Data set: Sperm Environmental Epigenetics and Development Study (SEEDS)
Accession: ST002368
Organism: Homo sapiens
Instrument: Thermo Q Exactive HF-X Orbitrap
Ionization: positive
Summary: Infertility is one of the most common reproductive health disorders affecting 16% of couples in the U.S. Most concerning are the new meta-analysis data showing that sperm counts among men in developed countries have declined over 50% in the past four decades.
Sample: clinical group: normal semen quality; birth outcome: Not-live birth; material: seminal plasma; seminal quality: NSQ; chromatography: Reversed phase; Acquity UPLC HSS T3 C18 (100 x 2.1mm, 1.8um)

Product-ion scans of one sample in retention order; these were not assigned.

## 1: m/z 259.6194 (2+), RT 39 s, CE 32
[[88.0394, 97],[98.9839, 63],[104.1070, 770],[105.1107, 1000],[106.0501, 52],[106.1125, 47],[124.9998, 116],[173.0216, 89],[184.0730, 48],[185.0766, 87]]

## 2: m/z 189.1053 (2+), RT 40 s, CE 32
[[74.0601, 134],[76.0757, 1000],[84.0446, 348],[84.0807, 152],[109.0292, 197],[129.1031, 133],[130.0502, 328],[130.0864, 139],[161.0607, 134],[170.9142, 176]]

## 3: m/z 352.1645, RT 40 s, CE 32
[[110.0721, 126],[114.0663, 671],[220.0832, 144],[239.1065, 1000]]

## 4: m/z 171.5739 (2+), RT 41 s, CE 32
[[84.0445, 63],[98.0601, 331],[117.0553, 77],[125.0426, 132],[125.0708, 49],[126.0551, 1000],[154.0501, 63]]

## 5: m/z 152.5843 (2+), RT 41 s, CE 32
[[56.0498, 146],[60.0559, 128],[70.0653, 190],[84.0445, 874],[85.0285, 136],[112.0869, 151],[116.0707, 178],[121.0685, 259],[129.5818, 177],[175.1191, 1000]]

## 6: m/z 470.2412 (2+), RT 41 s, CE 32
[[84.0445, 91],[88.0394, 85],[101.0711, 91],[110.0715, 204],[133.0608, 197],[244.0928, 94],[404.2167, 81],[431.2727, 112],[470.2417, 1000],[568.3320, 100]]

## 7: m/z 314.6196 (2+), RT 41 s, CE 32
[[84.0445, 578],[84.0810, 281],[88.0394, 1000],[110.0714, 875],[133.0607, 390],[269.8134, 315],[282.4728, 659],[282.8055, 287],[302.1511, 346],[340.1885, 448]]

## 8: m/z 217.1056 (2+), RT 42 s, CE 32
[[70.0652, 62],[84.0445, 1000],[102.0552, 93],[116.0706, 87],[143.5793, 44],[175.1191, 284],[199.0953, 195],[286.1507, 430],[287.1519, 51],[304.1609, 199]]

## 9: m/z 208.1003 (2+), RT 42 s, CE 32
[[70.0652, 82],[84.0444, 1000],[116.0708, 107],[143.5791, 49],[154.0610, 50],[175.1192, 216],[199.0951, 46],[269.1250, 47],[286.1508, 387],[304.1614, 138]]

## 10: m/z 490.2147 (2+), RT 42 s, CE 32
[[84.0809, 218],[88.0395, 119],[110.0715, 417],[129.1023, 232],[133.0609, 265],[195.0878, 163],[244.0928, 121],[416.6882, 191],[481.2103, 110],[490.2153, 1000]]

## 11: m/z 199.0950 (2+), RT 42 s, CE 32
[[70.0653, 81],[84.0444, 1000],[112.0871, 58],[116.0706, 119],[154.0614, 68],[227.1027, 69],[252.0979, 46],[269.1243, 59],[286.1509, 493],[287.1540, 55]]

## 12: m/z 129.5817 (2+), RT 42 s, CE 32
[[83.0604, 515],[84.0445, 1000],[84.0808, 142]]

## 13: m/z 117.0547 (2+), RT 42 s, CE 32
[[57.0339, 361],[58.0655, 514],[59.0732, 710],[69.0337, 1000],[71.0495, 584],[71.0687, 881],[72.0809, 926],[73.0284, 868],[99.0443, 375],[100.1127, 584]]

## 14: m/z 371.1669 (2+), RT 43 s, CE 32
[[84.0445, 983],[84.0810, 245],[88.0398, 327],[101.0713, 276],[110.0715, 1000],[132.0766, 265],[133.0603, 381],[232.1413, 311],[304.6496, 301],[369.1989, 276]]

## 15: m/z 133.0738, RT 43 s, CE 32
[[90.0551, 553],[91.0588, 1000],[115.0697, 49]]

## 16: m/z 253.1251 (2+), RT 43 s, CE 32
[[110.0714, 1000],[111.0749, 45],[116.0706, 134],[138.0664, 74],[156.0771, 177],[235.1190, 758],[236.1221, 94]]

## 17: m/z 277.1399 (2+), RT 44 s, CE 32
[[84.0445, 329],[85.0481, 160],[101.0708, 87],[102.0745, 67],[130.0501, 1000],[131.0535, 896],[147.0766, 842],[148.0799, 838],[214.0899, 79],[260.0954, 85]]

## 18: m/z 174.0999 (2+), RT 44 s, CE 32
[[84.0445, 251],[84.0808, 513],[85.0704, 127],[105.5838, 225],[110.0610, 89],[119.5813, 1000],[120.0826, 135],[142.5839, 307],[165.5864, 92],[167.1186, 67]]

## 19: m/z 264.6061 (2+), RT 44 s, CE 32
[[84.0449, 114],[88.0393, 252],[110.0715, 245],[132.0771, 1000],[156.0775, 226],[189.5746, 102],[198.5808, 124],[217.0788, 120],[226.0818, 411],[267.1113, 133]]

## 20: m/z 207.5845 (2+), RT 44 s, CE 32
[[84.0444, 1000],[110.0717, 223],[130.0493, 152],[153.0659, 646],[156.0768, 260],[167.0630, 224],[190.0671, 225],[249.0979, 159],[267.1085, 154],[286.1526, 174]]

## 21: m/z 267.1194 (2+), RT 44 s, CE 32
[[84.0446, 397],[110.0718, 878],[156.0762, 497],[175.1193, 356],[176.0828, 281],[221.1033, 716],[228.5966, 326],[249.0986, 1000],[250.0939, 318],[290.1474, 276]]

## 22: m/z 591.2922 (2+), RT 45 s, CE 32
[[84.0445, 62],[87.0554, 63],[110.0715, 117],[132.0769, 99],[226.0822, 65],[243.1090, 52],[431.2731, 73],[568.3319, 68],[582.7798, 116],[591.2936, 1000]]

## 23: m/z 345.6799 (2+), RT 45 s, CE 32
[[70.0652, 112],[74.0600, 147],[84.0443, 73],[112.0873, 82],[166.1137, 142],[175.1194, 152],[203.1024, 73],[230.6350, 165],[323.6673, 61],[345.6801, 1000]]

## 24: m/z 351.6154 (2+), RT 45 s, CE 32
[[126.0551, 142],[140.0019, 83],[181.0496, 147],[184.0444, 164],[190.5476, 143],[193.0497, 319],[200.0245, 102],[232.0655, 355],[241.0710, 1000],[241.5720, 147]]

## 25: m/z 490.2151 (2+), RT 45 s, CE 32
[[84.0808, 172],[110.0715, 330],[129.1026, 200],[133.0607, 215],[195.0876, 149],[244.0931, 121],[416.6878, 141],[481.2094, 103],[481.7052, 99],[490.2162, 1000]]

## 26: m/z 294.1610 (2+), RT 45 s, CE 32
[[74.0963, 99],[84.0445, 133],[84.0808, 740],[129.1025, 916],[130.0865, 162],[147.1140, 161],[223.1095, 74],[240.1339, 125],[294.1618, 1000],[348.1890, 245]]

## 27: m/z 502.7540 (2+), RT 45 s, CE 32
[[84.0445, 140],[84.0809, 382],[129.1023, 1000],[130.0504, 155],[147.0767, 207],[186.1234, 135],[234.1084, 182],[493.7490, 732],[494.2499, 296],[502.7540, 901]]

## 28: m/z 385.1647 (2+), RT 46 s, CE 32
[[84.0444, 366],[87.0554, 453],[88.0393, 417],[110.0715, 1000],[132.0776, 399],[156.0771, 968],[205.0921, 250],[367.6490, 250],[368.1380, 274],[527.2183, 275]]

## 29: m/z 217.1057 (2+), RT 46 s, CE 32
[[60.0447, 58],[84.0445, 1000],[102.0550, 99],[106.0500, 504],[116.0341, 57],[116.0707, 62],[175.1193, 232],[199.0970, 92],[286.1513, 311],[304.1611, 147]]

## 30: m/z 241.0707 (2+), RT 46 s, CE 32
[[84.0444, 1000],[130.0500, 645]]

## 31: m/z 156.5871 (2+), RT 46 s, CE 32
[[72.0809, 187],[110.0249, 43],[110.0715, 1000],[111.0744, 58],[213.0979, 84]]

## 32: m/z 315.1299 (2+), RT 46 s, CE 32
[[70.0289, 237],[84.0445, 438],[88.0394, 1000],[110.0714, 904],[133.0609, 454],[221.1031, 244],[249.0981, 269],[267.6021, 269],[276.1129, 329],[283.1338, 336]]

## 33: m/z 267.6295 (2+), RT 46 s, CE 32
[[74.0601, 337],[84.0445, 317],[110.0714, 660],[156.0770, 530],[175.1192, 196],[176.0819, 308],[221.1032, 673],[249.0982, 1000],[304.1610, 301],[433.2038, 237]]

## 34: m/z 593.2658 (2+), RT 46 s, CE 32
[[87.0553, 64],[110.0714, 235],[159.0761, 126],[385.7002, 82],[390.2118, 59],[518.3063, 65],[529.2208, 81],[584.2625, 88],[584.7551, 88],[593.2666, 1000]]

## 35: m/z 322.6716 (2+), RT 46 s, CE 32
[[84.0442, 43],[84.0808, 398],[129.1023, 1000],[204.1343, 52],[216.1333, 50],[222.1245, 54],[240.1346, 90],[314.1592, 64],[322.6717, 678],[405.2095, 156]]

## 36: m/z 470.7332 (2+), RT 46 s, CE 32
[[88.0395, 73],[110.0715, 226],[129.1019, 72],[133.0609, 187],[244.0924, 88],[404.7085, 72],[413.2216, 66],[431.2751, 103],[470.7339, 1000],[568.3320, 109]]

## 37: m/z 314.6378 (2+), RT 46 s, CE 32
[[70.0288, 233],[84.0445, 434],[88.0393, 990],[110.0715, 1000],[133.0611, 452],[249.0952, 233],[282.7994, 532],[283.1339, 245],[302.4791, 290],[404.7096, 264]]

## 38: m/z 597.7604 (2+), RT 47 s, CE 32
[[84.0808, 101],[105.0661, 207],[110.0713, 243],[129.1023, 129],[195.0880, 105],[216.0980, 113],[276.1553, 93],[524.2324, 98],[588.7549, 74],[597.7614, 1000]]

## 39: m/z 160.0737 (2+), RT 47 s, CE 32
[[55.0546, 129],[60.0810, 458],[83.0496, 122],[101.0599, 1000],[110.0715, 115],[130.5554, 80],[156.0768, 64]]

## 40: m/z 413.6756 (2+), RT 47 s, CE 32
[[84.0448, 328],[87.0550, 389],[88.0396, 500],[110.0714, 1000],[132.0773, 377],[156.0783, 279],[213.0990, 491],[226.0817, 211],[396.1542, 245],[396.6487, 251]]

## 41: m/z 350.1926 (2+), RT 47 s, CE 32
[[84.0444, 458],[84.0808, 361],[110.0714, 359],[126.0555, 236],[129.1024, 915],[130.0499, 301],[147.0764, 494],[240.1359, 141],[341.6806, 164],[350.1938, 1000]]

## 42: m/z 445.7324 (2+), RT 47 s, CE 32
[[74.0599, 139],[84.0445, 109],[84.0812, 193],[129.1023, 267],[140.0719, 113],[203.1022, 258],[231.0989, 169],[243.1092, 106],[445.7325, 1000],[660.3580, 110]]

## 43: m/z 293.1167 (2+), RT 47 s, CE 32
[[75.0438, 327],[84.0445, 439],[88.0393, 800],[110.0714, 783],[133.0609, 412],[213.0983, 368],[221.1042, 293],[249.0996, 309],[254.5927, 1000],[324.1288, 327]]

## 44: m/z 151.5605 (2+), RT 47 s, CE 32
[[56.9425, 260],[72.9372, 365],[74.9528, 408],[88.9685, 795],[90.9480, 229],[104.9634, 1000],[110.0718, 441],[118.9428, 379],[130.5553, 277],[132.9585, 281]]

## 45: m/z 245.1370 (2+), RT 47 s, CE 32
[[72.0808, 622],[84.0445, 216],[84.0805, 93],[98.9840, 149],[104.1071, 313],[129.1022, 240],[181.0591, 92],[185.0563, 104],[227.0705, 1000],[240.1344, 89]]

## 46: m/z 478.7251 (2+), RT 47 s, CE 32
[[84.0448, 489],[84.0809, 597],[102.0544, 258],[110.0709, 664],[129.0673, 365],[129.1023, 997],[258.1483, 637],[469.7192, 1000],[470.2225, 319],[478.7258, 923]]

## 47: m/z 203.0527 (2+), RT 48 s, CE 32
[[84.0444, 82],[84.0806, 42],[112.1122, 138],[114.0669, 63],[115.0700, 82],[116.0709, 102],[126.0550, 63],[129.1387, 247],[140.0706, 95],[203.0526, 1000]]

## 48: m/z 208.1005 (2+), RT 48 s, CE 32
[[70.0653, 73],[84.0445, 1000],[102.0549, 50],[116.0707, 99],[154.0607, 42],[175.1191, 214],[227.1025, 41],[286.1511, 317],[287.1496, 46],[304.1611, 125]]

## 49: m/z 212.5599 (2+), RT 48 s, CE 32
[[85.0286, 183],[109.0761, 147],[110.0714, 1000],[122.0126, 318],[124.0871, 190],[131.0179, 228],[140.9859, 164],[144.0075, 211],[158.0052, 207],[166.0028, 171]]

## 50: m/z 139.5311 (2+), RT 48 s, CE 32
[[68.9972, 727],[69.0336, 238],[70.0370, 246],[94.0654, 226],[96.0442, 543],[97.0483, 1000],[98.0606, 224],[111.0079, 688],[112.0758, 737],[122.0601, 244]]

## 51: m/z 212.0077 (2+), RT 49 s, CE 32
[[85.0285, 473],[121.0048, 445],[122.0126, 1000],[124.0872, 343],[131.0180, 598],[140.9860, 461],[144.0076, 588],[158.0050, 677],[166.0027, 435],[167.0104, 406]]

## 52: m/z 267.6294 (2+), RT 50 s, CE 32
[[74.0601, 185],[84.0445, 214],[110.0714, 636],[156.0770, 510],[176.0818, 309],[221.1032, 666],[249.0982, 1000],[250.1013, 122],[304.1606, 161],[433.2056, 110]]

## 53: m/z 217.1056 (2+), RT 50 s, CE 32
[[70.0652, 72],[84.0445, 1000],[102.0551, 80],[116.0705, 85],[130.0503, 115],[162.5867, 99],[175.1188, 335],[199.0956, 126],[286.1502, 323],[304.1625, 225]]

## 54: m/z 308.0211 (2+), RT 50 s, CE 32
[[122.0120, 248],[140.9858, 155],[144.0074, 153],[158.0049, 195],[166.0021, 158],[167.0098, 274],[179.9998, 153],[189.0044, 257],[203.0016, 462],[212.0080, 1000]]

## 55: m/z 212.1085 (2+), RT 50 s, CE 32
[[80.0496, 502],[110.0717, 622],[122.0126, 576],[124.0871, 1000],[131.0181, 290],[144.0073, 328],[156.0769, 341],[158.0047, 335],[166.0976, 650],[170.0924, 643]]

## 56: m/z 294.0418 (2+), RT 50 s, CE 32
[[75.0440, 495],[84.0441, 283],[85.0281, 294],[110.0721, 350],[122.0119, 283],[158.0042, 369],[167.0109, 330],[198.0279, 360],[203.0024, 529],[212.0081, 1000]]

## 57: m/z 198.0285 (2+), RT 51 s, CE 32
[[57.0337, 262],[84.0445, 496],[85.0286, 673],[95.0604, 867],[140.9857, 571],[144.0263, 351],[154.1339, 1000],[158.9948, 570],[230.9803, 324],[248.9922, 518]]

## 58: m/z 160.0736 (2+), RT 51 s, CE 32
[[55.0546, 124],[60.0810, 451],[83.0490, 99],[101.0598, 1000],[110.0717, 134],[130.5555, 88],[136.0755, 52],[147.0443, 41],[156.0776, 60]]

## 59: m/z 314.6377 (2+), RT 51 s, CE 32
[[84.0445, 436],[88.0394, 1000],[110.0714, 860],[133.0607, 609],[221.1034, 265],[249.0984, 337],[257.1263, 202],[267.6010, 335],[276.1131, 459],[368.1572, 240]]

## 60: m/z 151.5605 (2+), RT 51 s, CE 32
[[72.9373, 391],[74.9529, 408],[88.9685, 896],[104.9634, 1000],[107.5524, 442],[110.0717, 834],[118.9428, 401],[130.5555, 469],[132.9584, 393],[147.0447, 436]]

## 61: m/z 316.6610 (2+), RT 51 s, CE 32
[[84.0444, 445],[84.0808, 856],[101.0715, 245],[110.0714, 1000],[130.0501, 474],[136.0759, 951],[147.0764, 595],[195.0875, 392],[308.1483, 538],[316.6605, 493]]

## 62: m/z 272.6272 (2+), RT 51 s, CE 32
[[70.0653, 709],[98.0237, 868],[99.0555, 404],[110.0715, 575],[112.0870, 599],[113.0711, 493],[141.0660, 1000],[175.1192, 952],[242.5932, 376],[370.1362, 761]]

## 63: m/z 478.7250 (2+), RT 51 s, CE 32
[[84.0445, 492],[84.0809, 526],[102.0552, 260],[110.0715, 621],[129.0671, 391],[129.1022, 847],[461.2058, 204],[469.7203, 1000],[470.2202, 475],[478.7250, 864]]

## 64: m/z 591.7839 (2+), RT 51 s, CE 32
[[84.0444, 58],[87.0555, 53],[110.0715, 136],[129.1022, 49],[132.0768, 100],[226.0819, 67],[431.2741, 73],[568.3312, 76],[583.2732, 92],[591.7853, 1000]]

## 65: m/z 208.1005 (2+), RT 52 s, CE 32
[[70.0653, 75],[84.0444, 1000],[102.0550, 43],[116.0708, 95],[143.5798, 47],[154.0616, 44],[175.1191, 213],[199.0950, 44],[286.1505, 320],[304.1616, 130]]

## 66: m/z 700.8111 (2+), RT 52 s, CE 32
[[110.0714, 151],[129.1022, 37],[159.0766, 55],[253.0927, 39],[493.2450, 76],[691.8129, 44],[692.3004, 75],[700.8124, 1000],[733.3935, 46],[848.4207, 49]]

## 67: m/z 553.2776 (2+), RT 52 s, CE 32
[[84.0808, 154],[129.1023, 406],[130.0500, 91],[147.0764, 118],[186.1233, 78],[203.1026, 184],[231.0975, 144],[234.1085, 110],[240.1348, 108],[553.2784, 1000]]

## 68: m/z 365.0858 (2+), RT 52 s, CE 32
[[121.0286, 234],[126.0550, 191],[138.0550, 276],[167.0337, 216],[198.9687, 369],[215.9956, 221],[274.0919, 562],[277.0004, 1000],[292.1027, 346],[378.0487, 243]]

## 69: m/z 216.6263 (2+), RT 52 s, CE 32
[[72.0808, 278],[84.0445, 1000],[102.0552, 81],[116.0705, 81],[129.1023, 84],[175.1186, 260],[199.0980, 168],[286.1513, 436],[304.1606, 186],[315.1664, 95]]

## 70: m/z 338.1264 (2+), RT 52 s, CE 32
[[84.0443, 274],[84.0808, 249],[110.0717, 542],[121.0282, 325],[138.0548, 1000],[167.0336, 218],[168.0656, 399],[186.0758, 218],[204.0865, 514],[274.0914, 215]]

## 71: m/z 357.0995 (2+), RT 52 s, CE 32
[[126.0550, 423],[204.0871, 367],[211.5517, 375],[261.0279, 846],[274.0913, 315],[279.0385, 600],[292.1026, 750],[348.0953, 346],[357.0988, 1000],[362.0756, 693]]

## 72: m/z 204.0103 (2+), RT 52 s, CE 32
[[84.0445, 334],[96.0442, 60],[98.0601, 76],[126.0550, 1000],[138.0550, 723],[144.0657, 358],[168.0656, 146],[186.0760, 126]]

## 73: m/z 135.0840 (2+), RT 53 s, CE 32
[[69.0701, 66],[86.0964, 401],[87.1003, 73],[95.0603, 46],[107.0490, 43],[110.0714, 1000],[111.0751, 57],[156.0769, 427]]

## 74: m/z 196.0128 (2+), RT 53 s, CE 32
[[69.0336, 660],[72.0810, 387],[97.0285, 716],[98.9754, 553],[126.0076, 537],[129.1024, 1000],[141.0189, 483],[150.0550, 609],[152.0907, 601],[168.0657, 552]]

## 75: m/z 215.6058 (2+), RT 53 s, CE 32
[[58.1946, 628],[70.0654, 743],[72.5388, 575],[112.0878, 1000],[133.0607, 607],[150.0186, 858],[175.1185, 797],[197.0082, 599],[396.0993, 613]]

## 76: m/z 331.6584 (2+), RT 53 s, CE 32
[[74.0601, 1000],[84.0444, 817],[140.0699, 265],[147.0770, 241],[185.0915, 228],[203.1026, 697],[231.0968, 290],[286.1513, 263],[432.2193, 888],[561.2616, 358]]

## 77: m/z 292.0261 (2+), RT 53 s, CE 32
[[95.0126, 378],[103.0388, 301],[121.0284, 701],[141.0181, 384],[167.0343, 747],[197.0450, 514],[204.0099, 441],[214.0712, 475],[232.0813, 489],[274.0923, 1000]]

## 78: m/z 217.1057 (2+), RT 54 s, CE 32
[[70.0652, 60],[84.0444, 1000],[102.0549, 97],[116.0705, 75],[143.5784, 52],[170.9147, 58],[175.1189, 289],[199.0977, 145],[286.1506, 445],[304.1608, 192]]

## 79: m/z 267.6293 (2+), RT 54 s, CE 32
[[74.0599, 174],[84.0444, 241],[110.0714, 583],[156.0770, 516],[176.0817, 293],[221.1032, 669],[249.0981, 1000],[250.1005, 119],[304.1612, 163],[433.2037, 123]]

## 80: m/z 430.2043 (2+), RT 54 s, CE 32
[[70.0653, 52],[84.0808, 50],[113.0711, 59],[118.0861, 51],[129.1019, 115],[158.0923, 58],[175.1191, 305],[290.1471, 44],[387.1616, 57],[430.2051, 1000]]

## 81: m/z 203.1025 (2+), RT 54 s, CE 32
[[60.0446, 188],[84.0445, 170],[84.0810, 103],[112.1121, 176],[116.0706, 1000],[126.0550, 358],[129.1387, 323],[138.0549, 324],[144.0656, 166],[203.1033, 330]]

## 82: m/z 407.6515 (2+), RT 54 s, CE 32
[[84.0447, 108],[88.0393, 318],[99.0555, 91],[110.0714, 432],[141.0656, 178],[159.0765, 1000],[187.0714, 304],[253.0930, 195],[399.1586, 127],[628.2330, 193]]

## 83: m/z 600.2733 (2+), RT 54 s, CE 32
[[110.0714, 254],[159.0764, 156],[187.0713, 61],[253.0926, 61],[392.7058, 91],[532.3198, 61],[536.2257, 89],[591.2711, 74],[591.7631, 107],[600.2745, 1000]]

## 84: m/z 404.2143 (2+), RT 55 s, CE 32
[[84.0442, 386],[110.0715, 1000],[129.0659, 213],[129.1017, 256],[147.0776, 182],[175.1189, 387],[284.6702, 343],[287.0861, 180],[368.6991, 195],[431.2701, 336]]

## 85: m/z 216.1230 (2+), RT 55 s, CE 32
[[70.0654, 25],[72.0807, 22],[112.0885, 22],[130.0863, 16],[150.0186, 24],[173.9851, 15],[175.1190, 24],[180.1021, 70],[198.1125, 18],[216.1232, 1000]]

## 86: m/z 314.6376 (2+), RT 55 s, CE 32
[[84.0448, 51],[84.0809, 133],[129.1024, 1000],[222.1237, 110],[223.1071, 84],[240.1344, 375]]

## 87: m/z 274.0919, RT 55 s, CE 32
[[60.0446, 154],[121.0285, 1000],[150.0550, 187],[151.0390, 244],[167.0339, 624],[179.0336, 244],[196.0603, 210],[197.0446, 480],[214.0703, 195],[274.0895, 619]]

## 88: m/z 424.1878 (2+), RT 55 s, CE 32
[[84.0444, 133],[84.0808, 300],[110.0714, 637],[129.1023, 287],[195.0871, 189],[304.1512, 100],[350.6613, 223],[378.1409, 137],[415.1831, 98],[424.1882, 1000]]

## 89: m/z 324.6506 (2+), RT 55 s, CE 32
[[84.0445, 363],[87.0554, 476],[110.0715, 1000],[112.0512, 993],[136.0757, 311],[175.1193, 409],[195.0870, 302],[293.1339, 339],[304.1611, 499],[433.2029, 338]]

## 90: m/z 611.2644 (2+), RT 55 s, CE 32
[[438.1231, 86],[489.7046, 60],[538.2127, 46],[547.2172, 258],[547.7188, 105],[553.7514, 61],[602.2604, 72],[602.7542, 79],[611.2650, 1000],[690.2125, 42]]

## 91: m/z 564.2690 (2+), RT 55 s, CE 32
[[84.0446, 46],[129.1023, 116],[140.0711, 53],[147.0769, 49],[203.1031, 109],[231.0980, 71],[564.2696, 1000],[640.3038, 79],[768.4033, 51],[897.4493, 54]]

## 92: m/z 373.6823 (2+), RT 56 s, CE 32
[[84.0809, 335],[110.0714, 286],[129.1024, 1000],[130.0500, 278],[130.1059, 431],[136.0759, 548],[147.0767, 431],[195.0869, 254],[241.1370, 438],[373.6825, 660]]

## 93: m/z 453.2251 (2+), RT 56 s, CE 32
[[70.0656, 73],[84.0447, 48],[115.0867, 51],[227.1132, 67],[380.1936, 45],[389.1950, 224],[430.7238, 43],[444.7115, 51],[453.2263, 1000],[474.2328, 50]]

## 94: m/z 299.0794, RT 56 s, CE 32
[[73.0467, 139],[152.0320, 971],[170.0425, 981],[263.0642, 101],[265.0208, 234],[267.0004, 205],[281.0519, 1000],[282.0584, 107],[283.0317, 634],[285.0273, 163]]

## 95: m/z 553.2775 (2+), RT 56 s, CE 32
[[84.0807, 122],[129.1024, 371],[147.0761, 105],[186.1241, 67],[203.1025, 154],[231.0972, 132],[234.1086, 98],[240.1348, 89],[438.2309, 71],[553.2787, 1000]]

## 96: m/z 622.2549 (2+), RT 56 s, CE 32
[[438.1203, 113],[549.2021, 140],[549.6929, 96],[556.2308, 52],[558.2048, 81],[600.2514, 99],[604.7398, 68],[613.2455, 228],[613.7415, 163],[622.2587, 1000]]

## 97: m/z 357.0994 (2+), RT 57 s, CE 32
[[114.0664, 1000],[126.0553, 200],[158.9966, 148],[170.9960, 156],[211.5515, 282],[261.0290, 429],[279.0370, 358],[292.1012, 449],[348.0938, 260],[362.0782, 402]]

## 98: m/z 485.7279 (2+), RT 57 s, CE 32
[[110.0716, 1000],[138.0546, 143],[186.0779, 125],[195.0887, 183],[204.0862, 341],[222.0972, 154],[294.0551, 135],[312.0660, 375],[369.0851, 597],[485.7324, 755]]

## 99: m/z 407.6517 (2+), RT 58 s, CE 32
[[85.0285, 132],[88.0393, 42],[110.0714, 52],[145.0497, 69],[159.0764, 124],[204.1231, 1000],[205.1269, 61]]

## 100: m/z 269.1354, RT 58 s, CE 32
[[152.0568, 1000]]
